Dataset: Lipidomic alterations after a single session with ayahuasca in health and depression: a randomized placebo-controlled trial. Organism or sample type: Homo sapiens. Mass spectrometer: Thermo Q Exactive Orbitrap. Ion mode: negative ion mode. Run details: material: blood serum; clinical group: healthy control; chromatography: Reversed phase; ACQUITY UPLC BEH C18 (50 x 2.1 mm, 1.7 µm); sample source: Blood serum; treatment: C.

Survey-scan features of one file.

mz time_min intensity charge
100.9336 12.90 2.8e5 -
355.1529 12.90 2.3e5 -
351.1216 12.93 3.2e5 -
337.1423 12.93 2.5e5 -
438.1980 12.93 2.3e5 -
383.3169 12.93 1.6e5 -
152.9365 12.93 1.5e5 -
451.2110 12.94 3.8e5 -
410.1627 12.94 3.1e5 -
439.2101 12.94 2.0e5 -
155.9111 12.94 1.9e5 -
108.9965 12.95 3.3e5 -
260.9463 12.95 2.9e5 -
328.1683 12.95 1.7e5 -
549.5253 12.95 1.5e5 -
377.1373 12.95 1.4e5 -
427.1739 12.95 1.4e5 -
383.1431 12.96 3.8e5 -
339.1578 12.96 2.5e5 -
230.9148 12.96 2.5e5 -
381.2048 12.96 2.4e5 -
452.2137 12.96 1.9e5 -
455.2055 12.96 1.8e5 -
399.2026 12.96 1.7e5 -
297.1704 12.96 1.6e5 -
206.9746 12.97 3.4e5 -
279.1005 12.97 2.6e5 -
461.2392 12.97 2.5e5 -
335.2358 12.97 2.5e5 -
334.9707 12.97 2.1e5 -
369.1684 12.97 1.7e5 -
351.1579 12.99 2.4e5 -
380.1569 12.99 1.7e5 -
341.1371 13.00 3.9e5 -
397.1621 13.00 3.0e5 -
183.9309 13.00 2.9e5 -
200.9047 13.00 1.9e5 -
363.1217 13.00 1.8e5 -
425.3271 13.00 1.5e5 -
469.2208 13.00 1.4e5 -
447.2236 13.01 1.7e5 -
250.9172 13.01 1.7e5 -
395.1659 13.01 1.5e5 -
407.1478 13.02 1.8e5 -
341.2227 13.02 1.8e5 -
259.0824 13.04 2.6e5 -
229.0716 13.04 2.0e5 -
509.2521 13.04 1.7e5 -
478.2294 13.04 1.7e5 -
415.1741 13.04 1.6e5 -
496.2400 13.04 1.5e5 -
245.0665 13.04 1.3e5 -
339.1216 13.04 1.3e5 -
129.0306 13.04 1.3e5 -
173.8857 13.05 3.5e5 -
369.1275 13.05 3.4e5 -
484.3125 13.05 3.3e5 -
335.1267 13.05 2.9e5 -
424.1798 13.05 2.5e5 -
146.8668 13.05 2.3e5 -
511.3306 13.05 2.3e5 -
208.0155 13.05 1.8e5 -
561.2878 13.05 1.6e5 -
131.0713 13.06 2.6e5 -
516.3012 13.06 1.6e5 -
126.9051 13.07 1.9e5 -
297.1347 13.07 1.6e5 -
182.9500 13.08 2.6e5 -
317.1242 13.08 2.0e5 -
267.1239 13.08 1.8e5 -
269.1031 13.08 1.7e5 -
253.0848 13.08 1.7e5 -
355.1117 13.08 1.7e5 -
341.1606 13.08 1.3e5 -
489.2482 13.10 3.2e5 -
445.2575 13.10 2.1e5 -
618.2983 13.11 3.8e5 1
349.1422 13.11 3.2e5 -
130.9922 13.11 2.9e5 -
593.2772 13.11 2.7e5 -
144.8697 13.11 2.4e5 -
286.9690 13.11 1.9e5 -
325.3113 13.11 1.9e5 -
385.1871 13.11 1.8e5 -
311.2591 13.11 1.4e5 -
323.0212 13.12 2.9e5 -
175.0012 13.12 2.1e5 -
234.1579 13.12 1.8e5 -
412.9804 13.12 1.8e5 -
517.3007 13.12 1.7e5 -
116.9286 13.13 3.7e5 -
303.1815 13.13 2.5e5 -
167.0713 13.13 1.5e5 -
345.1920 13.14 2.7e5 -
277.9362 13.14 2.1e5 -
253.1073 13.14 2.0e5 -
168.0303 13.14 1.8e5 -
291.1450 13.14 1.7e5 -
287.1139 13.15 3.6e5 -
399.2019 13.15 2.2e5 -
